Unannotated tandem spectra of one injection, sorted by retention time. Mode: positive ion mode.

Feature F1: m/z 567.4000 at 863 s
strong (>30%): 499.3414 549.4532 427.2787 363.1776 548.5167
medium (5-30%): 511.3318 295.0399 301.0259 498.4200 307.0992

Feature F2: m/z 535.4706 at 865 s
strong (>30%): 467.3219 299.2375 517.4554
medium (5-30%): 237.1719 399.3261 343.2094 411.2693 341.1683 219.1798 461.3838

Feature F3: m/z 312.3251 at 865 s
strong (>30%): 294.2213 295.1636
medium (5-30%): 111.0980 303.0454 266.1880 240.1678 267.3302 277.1087 226.2005 254.1492

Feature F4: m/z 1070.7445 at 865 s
strong (>30%): 1070.7378
medium (5-30%): 479.3828 564.4736 643.3818 625.3695 296.1975 382.3632 383.2270 410.3639 592.4686

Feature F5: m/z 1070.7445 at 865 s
strong (>30%): 661.4183 1052.7860 643.4503
medium (5-30%): 647.5328 592.4158
weak (<5%): 625.4407 905.6723 675.5637 1053.8729 629.4584

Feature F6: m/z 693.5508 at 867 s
strong (>30%): 580.4927
medium (5-30%): 562.4641 245.1367 358.2722 675.6201 449.3898
weak (<5%): 227.1271 231.1255 665.6981 674.7711

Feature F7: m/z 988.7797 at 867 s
strong (>30%): 698.6537 699.6420
medium (5-30%): 970.7043

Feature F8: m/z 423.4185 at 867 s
strong (>30%): 405.3700
medium (5-30%): 387.3778 391.3082 325.2527 339.3061 311.2091 283.2894
weak (<5%): 297.2184 255.1064 269.1909

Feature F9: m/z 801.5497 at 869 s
strong (>30%): 184.0729
medium (5-30%): 563.4344 185.0765 783.6579 562.4324 475.3826 474.3778
weak (<5%): 545.4312 236.1500

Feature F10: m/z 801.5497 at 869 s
strong (>30%): 783.5969 219.1096
medium (5-30%): 765.5711 784.6716 563.5802 562.4984
weak (<5%): 743.6246 733.5927 184.0299 769.5081

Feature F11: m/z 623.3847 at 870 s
strong (>30%): 511.2597 455.1974
medium (5-30%): 567.3225 399.1350
weak (<5%): 623.3756

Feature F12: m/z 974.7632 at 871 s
strong (>30%): 974.7611
weak (<5%): 129.0545 101.0594

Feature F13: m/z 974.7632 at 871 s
strong (>30%): 956.8184
medium (5-30%): 956.0123 938.6988 957.7423 939.7521 942.7065

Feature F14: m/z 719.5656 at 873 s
strong (>30%): 606.5295
medium (5-30%): 701.5817 588.4790 245.1295 475.3896 358.2665 605.8536 700.5814
weak (<5%): 691.5251 227.0718

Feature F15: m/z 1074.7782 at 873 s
strong (>30%): 654.6341
medium (5-30%): 942.7838 1056.7972 1038.8024 622.6292 750.6388 786.6573 1042.7874
weak (<5%): 928.8495 768.6902

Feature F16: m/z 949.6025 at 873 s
strong (>30%): 671.3070 949.6019 670.2982
medium (5-30%): 597.2704 627.3162 639.2808 525.2495 875.5658 598.2773
weak (<5%): 672.3142

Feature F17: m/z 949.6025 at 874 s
strong (>30%): 671.4127
medium (5-30%): 875.6785 670.6776 672.3605 931.7336
weak (<5%): 905.7345 876.6407 597.3752 889.7202 917.6364

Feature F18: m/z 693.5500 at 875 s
strong (>30%): 421.3784 449.3730 245.1855
medium (5-30%): 199.1802 435.3939 227.1753 463.3886 675.5775 132.1017 336.2900

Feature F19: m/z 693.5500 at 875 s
strong (>30%): 580.5015 675.6098
medium (5-30%): 562.4601 245.1426 358.2672 449.4306 674.7418 579.4928
weak (<5%): 657.7022 227.1087

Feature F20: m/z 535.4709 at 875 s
strong (>30%): 467.2932 299.2255 517.3995
medium (5-30%): 399.2368 237.1350 411.2458 341.1732 343.2476 219.1753 285.2626

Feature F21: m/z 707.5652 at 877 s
strong (>30%): 594.4554
medium (5-30%): 689.5922 576.4874 245.1380 707.5737 463.4171 358.2516 688.6135
weak (<5%): 679.6264 595.0970

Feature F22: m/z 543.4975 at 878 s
strong (>30%): 507.4953 525.5056
medium (5-30%): 524.6378
weak (<5%): 526.4096 487.4095 497.4317 501.4223 515.3679 405.3297 508.3730

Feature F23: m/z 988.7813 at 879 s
strong (>30%): 970.8627 698.6942
medium (5-30%): 969.9256

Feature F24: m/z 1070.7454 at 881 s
strong (>30%): 661.4301 643.4161
medium (5-30%): 1052.7518 592.3727 905.6954
weak (<5%): 625.4123 647.5463 895.8432 662.0933

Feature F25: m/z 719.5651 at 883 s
strong (>30%): 606.4624
medium (5-30%): 701.6058 588.4587 245.1420 475.3827 358.2504 700.7490
weak (<5%): 227.1111 683.6132 691.6617

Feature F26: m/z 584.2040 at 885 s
strong (>30%): 535.1420
medium (5-30%): 237.0139 534.2808 239.0012 238.0287
weak (<5%): 373.0851 566.4827 565.5319 533.2972 313.0619

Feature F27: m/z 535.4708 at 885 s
strong (>30%): 299.2364 467.3260
medium (5-30%): 517.5247 535.4753 237.1088 411.2492 399.2462 343.2486 341.2276 239.0391

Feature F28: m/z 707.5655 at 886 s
strong (>30%): 463.3882 435.3935 245.1855 199.1800
medium (5-30%): 227.1750 132.1014 350.3044 368.3147 200.1639 481.3989

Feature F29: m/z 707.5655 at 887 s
strong (>30%): 594.4769
medium (5-30%): 245.1321 576.5402 689.5881 358.2305 463.3835
weak (<5%): 595.1010 679.5737 227.1031 481.3215

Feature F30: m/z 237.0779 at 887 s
strong (>30%): 219.1751 195.0953
medium (5-30%): 201.1422 73.1028 165.1856 163.0374 167.0316 181.1678 111.1011 121.1091

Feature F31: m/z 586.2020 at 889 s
strong (>30%): 239.0753 237.0786 238.0795
medium (5-30%): 240.0762 241.0718 313.0944
weak (<5%): 315.0928 314.0945 312.0981 311.0974

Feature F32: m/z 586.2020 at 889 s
strong (>30%): 537.2045
medium (5-30%): 239.0576 536.3204 568.5691 237.0949 238.0556 240.0890
weak (<5%): 567.4919 375.1450 241.0564

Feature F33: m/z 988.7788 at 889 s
strong (>30%): 988.7762
weak (<5%): 143.0700 111.0437 115.0749

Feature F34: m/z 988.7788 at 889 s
strong (>30%): 970.8754

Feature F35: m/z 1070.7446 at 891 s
strong (>30%): 1011.6505 1070.7378 643.3796 564.4718 629.3652 479.3810
medium (5-30%): 493.3972 201.1234 382.3676 173.1275

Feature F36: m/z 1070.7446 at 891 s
strong (>30%): 661.3778 1052.7291 647.3792 643.3592
medium (5-30%): 629.3327 1011.7372 592.4472 905.7631 625.4451
weak (<5%): 887.7872

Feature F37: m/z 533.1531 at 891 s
strong (>30%): 236.9785
medium (5-30%): 311.0494 515.4554 514.4652
weak (<5%): 487.4843 465.2701 429.1562

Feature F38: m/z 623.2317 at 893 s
strong (>30%): 605.5469 604.6765
medium (5-30%): 567.2925 565.3433 345.2147 399.2345 555.3934 606.4771 577.4064
weak (<5%): 595.5575

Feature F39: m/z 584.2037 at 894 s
strong (>30%): 237.0787 239.0756 238.0794
medium (5-30%): 313.0945
weak (<5%): 311.0973 312.0974

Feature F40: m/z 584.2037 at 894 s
strong (>30%): 535.1218
medium (5-30%): 237.0293 239.0321 238.0594
weak (<5%): 373.1108

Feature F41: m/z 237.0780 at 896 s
strong (>30%): 219.0581
medium (5-30%): 163.1511 195.0716 208.8678 201.1041 207.1131 177.0525 173.0924 137.1139 132.1650

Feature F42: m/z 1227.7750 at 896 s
strong (>30%): 1099.7063 952.6808 826.5094
medium (5-30%): 1209.9998 839.6163 713.5421 536.4672 692.4905
weak (<5%): 850.7869 1209.3711

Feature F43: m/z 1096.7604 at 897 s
strong (>30%): 661.4164 643.4337
medium (5-30%): 1078.8083
weak (<5%): 592.3981 625.4780 647.5780 931.8259

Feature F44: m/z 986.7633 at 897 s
strong (>30%): 968.8466 969.7064

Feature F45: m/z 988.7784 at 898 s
strong (>30%): 988.7760
weak (<5%): 143.0701

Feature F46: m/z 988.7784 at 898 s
strong (>30%): 970.8603

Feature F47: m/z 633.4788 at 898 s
strong (>30%): 615.5799
medium (5-30%): 565.4767 349.1938 331.2077 597.4854 509.3739 591.6237 616.5248 614.5865 497.4029

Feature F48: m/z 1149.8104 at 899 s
strong (>30%): 1131.8239
medium (5-30%): 1113.9501 1105.8729 628.5316 610.5374 627.8015 1117.7627 871.4946 592.4114 1091.6991

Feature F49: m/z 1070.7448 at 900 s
strong (>30%): 647.3665 629.3860
medium (5-30%): 1052.7484
weak (<5%): 661.3992 578.4170 611.3963 905.7532 643.4985 665.4020 1053.8016

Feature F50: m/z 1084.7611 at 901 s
strong (>30%): 661.4227 1066.8228 675.4841
medium (5-30%): 643.4181 657.4672 689.5165 1048.8824
weak (<5%): 919.9215 671.5526 647.4481

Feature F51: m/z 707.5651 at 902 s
strong (>30%): 435.3937 463.3882 245.1854
medium (5-30%): 199.1802 227.1750 350.3041 132.1015 481.3999
weak (<5%): 200.1640 368.3149

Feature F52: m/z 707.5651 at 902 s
strong (>30%): 594.4363
medium (5-30%): 576.4376 689.6041 245.1113 358.2708 463.3760 688.7885
weak (<5%): 227.1192 481.3835 679.6836

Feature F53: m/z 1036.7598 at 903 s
strong (>30%): 627.3867 609.3949 1018.7750
medium (5-30%): 905.6729
weak (<5%): 558.4572 645.5846 628.0012 591.3514 887.7717

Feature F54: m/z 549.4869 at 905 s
strong (>30%): 481.3264 531.4343
medium (5-30%): 251.1730 413.2456 425.2265 341.1639 357.1353 480.6794 493.3719 530.6515

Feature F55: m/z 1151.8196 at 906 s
strong (>30%): 1133.9648
medium (5-30%): 1115.8772 1120.8052 1091.4594 1117.0302 827.8518 877.5817 1135.4409 1065.7188 950.3772

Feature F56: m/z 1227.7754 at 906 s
strong (>30%): 1099.7134 952.6654 826.6121 1209.9050
medium (5-30%): 713.3756 839.5628 1099.0220 536.4237 951.9283 1195.9720

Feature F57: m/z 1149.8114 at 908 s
strong (>30%): 1131.9401
medium (5-30%): 864.8621 734.6826 1134.6168 853.6867 625.2683 1046.0931 671.3087 395.2523 623.2610

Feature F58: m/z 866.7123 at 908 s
strong (>30%): 848.7086 866.7173
medium (5-30%): 830.7597 848.0399 849.7163 834.8099 493.5655
weak (<5%): 798.5273 806.8416 821.6401

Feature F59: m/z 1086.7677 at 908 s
strong (>30%): 662.4873 663.4636 1068.7922 661.4911
medium (5-30%): 644.5627 645.5660 643.4985 1050.8390 677.3989
weak (<5%): 627.4612

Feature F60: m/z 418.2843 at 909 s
strong (>30%): 418.2844 400.3815
medium (5-30%): 399.3550 153.0223 401.4273 390.3920 402.3517 362.1823 389.3441 193.1639

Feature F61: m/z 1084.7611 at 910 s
strong (>30%): 661.4157
medium (5-30%): 643.3973 1066.8583
weak (<5%): 625.4675 919.8403 1048.7238 675.4938

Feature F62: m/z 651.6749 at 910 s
strong (>30%): 609.5548 591.5444
medium (5-30%): 326.3409 436.4141 439.4244 510.4871 376.3932 435.4296 481.4351
weak (<5%): 132.1015

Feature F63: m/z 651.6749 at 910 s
strong (>30%): 326.3594 633.5848
medium (5-30%): 609.6379 510.5403 591.6387
weak (<5%): 615.5766 481.5515 634.5475 595.5163 583.4787

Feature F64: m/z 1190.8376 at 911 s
strong (>30%): 1172.7609
medium (5-30%): 662.8804 1154.9719 1158.8926 910.7288 1173.8054 680.7216 1122.8821 954.8623 740.7647

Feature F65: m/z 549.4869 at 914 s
strong (>30%): 481.2764 531.4168
medium (5-30%): 299.1917 251.1572 425.2147 530.4644 341.1769 413.2214 493.2394 513.5105

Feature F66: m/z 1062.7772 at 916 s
strong (>30%): 627.3821 609.4191
medium (5-30%): 1044.7886 931.7345
weak (<5%): 591.3191 913.7363 558.3492 645.4216 1045.8446

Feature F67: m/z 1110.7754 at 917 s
strong (>30%): 661.4202
medium (5-30%): 1092.8691 643.4288 1052.9213 628.4983
weak (<5%): 629.5264 1074.8975 627.5624 945.8213 625.5125

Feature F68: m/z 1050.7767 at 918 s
strong (>30%): 627.4291
medium (5-30%): 1032.7303 609.4358 919.7098
weak (<5%): 901.7214 628.1387 1033.9984 1006.8785

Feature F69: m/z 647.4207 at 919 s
strong (>30%): 591.3825 535.3030 479.3197
medium (5-30%): 629.5623 423.1931 628.5787 592.1663
weak (<5%): 605.6032 536.3572 480.3277

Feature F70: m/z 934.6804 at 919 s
strong (>30%): 537.5054
medium (5-30%): 916.6743 727.3973 917.5966 519.5089 381.1152
weak (<5%): 501.4955

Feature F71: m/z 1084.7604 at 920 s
strong (>30%): 661.3742 675.4149 1066.7885 657.3898
medium (5-30%): 643.3843 919.7207 639.4504 1048.8438 1040.7987
weak (<5%): 606.4620

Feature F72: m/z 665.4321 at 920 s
strong (>30%): 647.4642 609.3530
medium (5-30%): 591.4163 646.8559
weak (<5%): 401.3451 553.3425 648.4093

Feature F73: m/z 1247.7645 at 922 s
strong (>30%): 1099.7554 952.6236 846.4916
medium (5-30%): 1229.8263 1099.1045 839.5283 733.4949 692.4631 556.4040 861.5751

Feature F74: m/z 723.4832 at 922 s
strong (>30%): 705.6087
medium (5-30%): 704.6778 687.6223 706.4857
weak (<5%): 411.3577 665.6144 686.7936 655.5143 429.3788 353.3547

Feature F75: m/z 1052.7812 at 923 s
strong (>30%): 1034.7539 628.4286 629.4824 627.4777
medium (5-30%): 611.5273 1035.8972 610.5223 1016.7386 921.8275 726.6857

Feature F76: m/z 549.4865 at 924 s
strong (>30%): 481.2906 549.4929 531.4882 299.2210
medium (5-30%): 251.1854 530.6954 425.3323 237.1546 413.3132 341.2093

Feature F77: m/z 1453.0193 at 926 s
strong (>30%): 1277.0559 1278.0309
weak (<5%): 1435.0143

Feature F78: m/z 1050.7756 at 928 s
strong (>30%): 627.4036
medium (5-30%): 1032.8544 609.3966
weak (<5%): 628.2722 1032.1974 920.0609 901.6734 581.5513 1005.5358

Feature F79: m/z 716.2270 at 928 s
strong (>30%): 680.6161 662.6055 355.0691 698.6298 282.2783 300.2887 353.3403
medium (5-30%): 237.0787 184.0730 341.0171

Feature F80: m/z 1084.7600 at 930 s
strong (>30%): 661.3840 643.3867
medium (5-30%): 1066.7578 592.4438
weak (<5%): 625.4962 919.7243 675.4989 647.5405 679.3903

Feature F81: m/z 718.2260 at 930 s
strong (>30%): 669.1807 431.0479 683.0913 699.5976 700.5711 447.1885 429.0764
medium (5-30%): 430.0828 668.5081 681.6403

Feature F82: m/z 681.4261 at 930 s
strong (>30%): 513.2392 569.3018 537.2755
medium (5-30%): 591.3592 535.2963 481.2130 647.4210 593.3383 457.1767 381.3834

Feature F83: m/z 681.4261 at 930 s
strong (>30%): 625.3553
medium (5-30%): 569.3299 663.6264 647.4468
weak (<5%): 662.7120 591.4279 645.6549 625.9945

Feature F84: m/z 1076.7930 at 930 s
strong (>30%): 609.3965 519.4193 604.4939 296.1976 789.0073 151.9118 496.3138 295.7564 654.8790 827.1147

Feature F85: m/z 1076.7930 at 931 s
strong (>30%): 627.4059 1058.8221
medium (5-30%): 609.4238 1059.8218
weak (<5%): 656.7579 945.8683 591.4668 655.5438 628.0925 1009.0469

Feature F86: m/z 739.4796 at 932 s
strong (>30%): 721.6285 720.6428 681.7104
medium (5-30%): 703.7019 693.6514 694.6365 722.5884 707.6266
weak (<5%): 483.4091 679.6159

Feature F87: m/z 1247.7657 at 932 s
strong (>30%): 1099.6836 952.5704 1229.9458 846.5494
medium (5-30%): 839.5764 733.5329 556.3816 692.5463 1229.0114 1161.5391

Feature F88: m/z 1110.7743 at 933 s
strong (>30%): 661.4125 643.4180
medium (5-30%): 1092.7733 675.5286 592.3718 625.4396
weak (<5%): 657.5068 945.6541 1052.8265 679.4868

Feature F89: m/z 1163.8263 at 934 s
strong (>30%): 1145.8483
medium (5-30%): 1127.7611 1131.8290 1136.1256 1094.6204 1146.9956
weak (<5%): 1105.9790 706.4831 1128.8145 796.0312

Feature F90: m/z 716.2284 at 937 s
strong (>30%): 355.0691 237.0787 184.0728 341.0168
medium (5-30%): 281.0503 359.0277 266.9980 429.0886 223.0626 285.0086

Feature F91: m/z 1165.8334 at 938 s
strong (>30%): 1147.8203
medium (5-30%): 1133.9661 1148.8533 1129.9919 1107.7263 1052.7954 1103.8586 1097.5796 737.3717 1105.8564

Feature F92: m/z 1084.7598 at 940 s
strong (>30%): 661.4198 643.4962
medium (5-30%): 1066.7899 647.4769 919.7729
weak (<5%): 592.3560 625.3135 629.4364 675.3998 679.5009

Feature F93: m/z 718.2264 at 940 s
strong (>30%): 184.0728 355.0692 357.0674 237.0788
medium (5-30%): 164.0929 356.0686 431.0865 343.0153 341.0157 185.0761

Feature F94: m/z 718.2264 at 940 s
strong (>30%): 699.6267 669.1220 700.6243 431.1631 683.2675 447.2070 429.2224
medium (5-30%): 681.7350 430.1609 682.6342

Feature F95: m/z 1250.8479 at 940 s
strong (>30%): 1232.8954
medium (5-30%): 1233.9497 1218.9563 1214.9265 837.6032 1164.9767 827.6615 1163.9409 995.6140 1206.8517

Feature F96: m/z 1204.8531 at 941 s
strong (>30%): 1186.9164
medium (5-30%): 968.8760 1160.8058 1065.0238 904.8337 1136.8877 680.4891 740.6500 854.7263 1168.8798

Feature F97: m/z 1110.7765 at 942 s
strong (>30%): 661.4487 643.4352
medium (5-30%): 1092.8239 592.3882 625.4932 675.4762
weak (<5%): 1052.9218 945.7603 657.4277

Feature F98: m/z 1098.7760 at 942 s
strong (>30%): 661.4490 1080.8563
medium (5-30%): 689.5175 643.5034 671.5577 675.4715
weak (<5%): 1081.7457 309.3007 985.6002 933.7889

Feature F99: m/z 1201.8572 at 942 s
strong (>30%): 1183.9546
medium (5-30%): 1170.0499 1165.8075 1084.6586 1147.9330 1125.8120 1143.6992 1132.7887 1133.8125 1056.8513

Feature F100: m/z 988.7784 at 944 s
strong (>30%): 988.7771
weak (<5%): 143.0701 111.0437 115.0750

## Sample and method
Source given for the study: soil microbial community
MS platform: LTQ Orbitrap Velos Pro
Run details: method: LC-MS/MS positive mode, reversed-phase lipidomics; time: 180 min after wet-up; material: arid grassland soil; treatment: rewetting with water to 19% gravimetric water
Data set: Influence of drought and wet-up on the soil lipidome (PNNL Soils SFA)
